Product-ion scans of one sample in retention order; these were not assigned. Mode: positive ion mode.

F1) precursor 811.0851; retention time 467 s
184.0725   26
626.5851   9
627.5864   55
628.5850   4
750.5814   9
751.5809   100
752.5803   9
808.0630   2

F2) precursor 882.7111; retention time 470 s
184.0740   6
699.5747   2
822.5449   3
822.6418   3
823.5590   3
824.6551   100
864.5922   2

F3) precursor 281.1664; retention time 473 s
121.0252   4
122.0324   3
123.0357   3
149.0222   54
150.0256   83
151.0273   100
205.0822   6
206.0873   9
207.0901   19

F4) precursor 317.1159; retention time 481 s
84.0755   2
102.0901   2
102.1351   2
111.1247   1
143.0868   2
147.1178   5
182.1697   3
256.9517   6
256.9676   17
258.2476   5
282.2532   7
300.1168   4
317.1155   100

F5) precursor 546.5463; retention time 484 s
89.0584   5
133.0817   3
151.0950   30
165.0941   1
268.2250   1
291.2321   1
333.2878   1
333.3102   4
347.3078   1
347.3245   3
403.2383   1
428.3643   6
488.4117   5
488.4358   6
529.3688   11
529.5085   4
546.5520   100

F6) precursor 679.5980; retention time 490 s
59.0622   39
262.2524   4
369.3542   14
370.3596   3
379.2788   4
380.2944   2
383.3355   3
407.3103   3
408.3260   2
488.4221   2
574.4782   5
574.5002   2
581.5326   4
581.5516   6
584.5699   3
602.5236   4
602.5935   11
603.5966   9
619.1723   3
619.1945   4
620.5844   3
620.6236   2
621.6111   4
662.4587   3
662.5145   6
663.4442   2
677.4866   3
679.5898   100

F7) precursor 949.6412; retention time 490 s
199.0749   2
219.1738   11
255.1391   3
311.2011   3
559.5214   2
654.6215   1
670.5751   1
670.6178   2
671.5530   1
671.5967   1
671.6172   1
764.4200   2
764.4463   1
779.6476   1
820.4883   6
820.5325   1
837.6500   1
837.6871   3
838.6743   1
838.7122   1
845.6449   1
864.6949   1
867.6885   1
876.5594   12
889.5839   1
889.6320   7
932.6163   10
949.6500   100

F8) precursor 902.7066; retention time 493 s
184.0723   18
719.5964   3
815.6990   100
820.6659   10
837.6758   3
843.6068   11
844.6819   37
867.6977   2

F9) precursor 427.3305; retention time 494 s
62.9784   1
62.9873   1
88.1128   2
93.0646   2
105.0314   10
118.9185   3
149.0234   1
162.9435   17
184.0723   3
185.1202   7
222.0184   8
264.2621   4
264.2774   4
341.1273   5
383.1848   6
383.2042   2
418.3292   37
427.3278   100

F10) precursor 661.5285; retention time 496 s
59.0614   8
284.2600   1
301.1386   16
311.2900   1
311.3056   1
312.2867   1
312.3058   2
369.3593   2
383.1427   5
430.3875   1
462.3818   1
579.2955   3
593.6216   1
644.5971   2
661.5339   100

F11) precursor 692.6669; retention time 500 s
301.1412   30
302.1458   20
413.2645   73
414.2697   100
692.6655   38

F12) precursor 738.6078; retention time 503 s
147.1147   2
161.1310   2
189.1632   2
243.2104   2
317.2162   3
335.2227   3
353.2360   3
369.3521   77
370.3564   4
371.3621   3
580.5375   4
656.5928   2
703.5633   8
721.5760   6
721.6097   2
738.6116   100

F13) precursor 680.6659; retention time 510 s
59.0627   15
264.2684   1
369.3551   1
381.3004   1
439.2038   1
495.2667   5
551.3273   6
604.6057   4
607.3927   11
622.6118   1
662.6602   1
663.4568   34
680.6687   100

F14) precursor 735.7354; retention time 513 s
88.1122   20
264.2685   2
367.2504   1
369.3524   1
600.6069   1
612.6017   1
630.6194   15
648.6313   7
735.7327   100

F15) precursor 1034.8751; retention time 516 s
282.2790   6
283.2826   3
306.2784   4
307.2785   5
308.2871   3
311.3148   3
413.2610   11
613.5398   3
613.5660   4
614.5558   7
628.5588   3
637.5648   4
638.5389   3
644.5925   100
727.5977   2
975.7339   2
1017.8021   42
1034.8678   81

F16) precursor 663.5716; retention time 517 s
109.0947   2
147.1181   4
161.1327   3
215.1786   2
217.1975   2
233.2290   2
243.2063   2
257.2189   2
259.2500   2
277.2136   6
287.2742   2
295.2262   12
367.3328   2
369.3519   71
371.3488   2
383.1432   4
439.2032   11
439.2337   2
477.4424   2
477.4674   2
495.2697   43
549.4644   2
551.3297   48
607.3931   66
607.4455   3
645.5604   7
645.5987   3
663.5801   100

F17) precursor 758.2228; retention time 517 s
147.0663   1
184.0723   8
207.0337   1
221.0837   2
281.0499   13
326.9625   1
341.0187   5
355.0711   4
415.0428   4
429.0912   7
503.1098   12
617.6018   1
741.1940   1
755.8057   1
758.2245   100

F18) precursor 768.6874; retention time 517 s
88.1133   11
102.1326   1
184.0728   2
282.2795   25
283.2802   1
310.3071   1
378.2826   1
389.3054   16
495.3975   2
523.4598   3
524.3806   2
538.3931   1
579.5267   9
627.5452   5
627.5651   3
686.4395   2
733.6537   2
751.4837   2
751.5340   2
768.6884   100

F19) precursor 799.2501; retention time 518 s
59.0622   7
113.1324   1
149.0209   6
167.0327   2
168.0347   1
184.0748   4
219.1854   1
261.1408   2
262.1532   1
279.1612   4
280.1589   2
362.1673   1
391.2856   31
392.2891   22
408.3062   1
521.4926   1
698.5524   3
737.0830   2
737.4437   2
737.4701   3
739.4568   1
739.5394   3
741.5308   1
766.5004   1
790.0377   1
790.5594   1
799.2545   100

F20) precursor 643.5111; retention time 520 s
135.1168   3
147.1155   3
239.1435   2
275.1692   4
311.2392   3
365.1411   3
369.3513   100
625.6101   3
643.5152   47

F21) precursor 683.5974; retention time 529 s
151.0728   2
165.0916   5
177.0903   3
179.1062   1
189.0904   2
191.1051   2
203.1038   3
205.1259   2
217.1233   2
231.1415   2
245.1534   2
273.1821   1
383.3256   1
399.3251   1
409.3523   2
427.3567   28
445.3685   21
459.3367   2
466.4173   1
522.4504   1
579.5325   1
610.3913   1
623.3105   1
653.5910   1
665.6601   4
666.4433   1
666.4678   3
683.5956   100

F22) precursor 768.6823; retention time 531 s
88.1118   5
184.0718   1
467.3738   18
495.4051   15
579.5338   14
768.6748   100

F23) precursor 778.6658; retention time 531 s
193.0148   2
221.0458   11
237.0414   3
461.2934   5
473.3290   16
489.3156   2
491.3345   2
579.5379   4
637.5450   4
701.5947   1
713.5740   2
725.6116   8
731.5862   3
743.6225   68
760.6410   2
761.6174   3
761.6428   10
778.6619   100

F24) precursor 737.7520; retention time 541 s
59.0622   3
88.1131   19
179.0009   1
264.2696   2
370.3597   1
431.2779   1
432.2743   1
579.5392   6
602.6112   1
614.6080   1
632.6382   14
650.6440   6
677.5178   1
684.5720   1
702.5727   7
702.6442   1
720.5158   2
720.5884   3
737.7516   100

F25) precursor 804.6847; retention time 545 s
102.1277   9
413.2661   98
414.2695   100
621.4899   13
744.4564   4
745.4786   14
804.6865   62

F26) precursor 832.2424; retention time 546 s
184.0737   4
207.0343   1
221.0854   3
266.9921   1
281.0517   6
295.1008   1
341.0136   1
355.0698   18
400.9860   1
415.0289   2
415.0474   1
429.0928   2
489.0543   1
489.2212   1
503.1050   3
577.1206   1
577.1607   1
627.5495   1
649.5178   9
731.4650   1
772.6211   1
773.5157   12
832.2427   100

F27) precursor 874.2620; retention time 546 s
59.0624   21
184.0731   100
268.9847   9
754.1588   5
780.5405   12
786.6035   18
787.6015   54
823.4785   8
830.5900   8

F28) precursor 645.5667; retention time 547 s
135.1179   2
147.1164   2
161.1305   2
243.2098   2
259.2393   2
277.2158   7
367.3337   8
369.3524   79
627.6022   2
627.6285   4
645.5665   100

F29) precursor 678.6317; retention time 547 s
133.0844   3
137.1362   2
177.1125   2
263.2339   4
291.2297   5
335.2608   2
337.2743   50
369.3521   10
563.5013   2
580.5391   58
617.1656   9
618.1791   53
619.1810   3
619.2033   3
620.4998   3
620.5210   3
642.6241   2
643.5422   2
643.6035   100
643.6678   3
660.6671   14
661.4497   23
661.5397   4
661.6143   81
661.7070   4

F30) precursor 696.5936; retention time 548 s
147.1169   2
161.1329   2
243.2118   1
293.2112   6
311.2220   7
369.3517   65
370.3570   13
579.5344   3
581.5427   25
660.6662   2
678.6754   15
679.5637   4
696.5845   100

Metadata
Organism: Mus musculus
Study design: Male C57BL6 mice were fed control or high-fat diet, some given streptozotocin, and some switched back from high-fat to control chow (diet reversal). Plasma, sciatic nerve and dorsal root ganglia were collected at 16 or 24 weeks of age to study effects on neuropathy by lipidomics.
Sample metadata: time: 24 weeks of age; strain: C57BL/6; treatment: high-fat diet; material: plasma
Dataset: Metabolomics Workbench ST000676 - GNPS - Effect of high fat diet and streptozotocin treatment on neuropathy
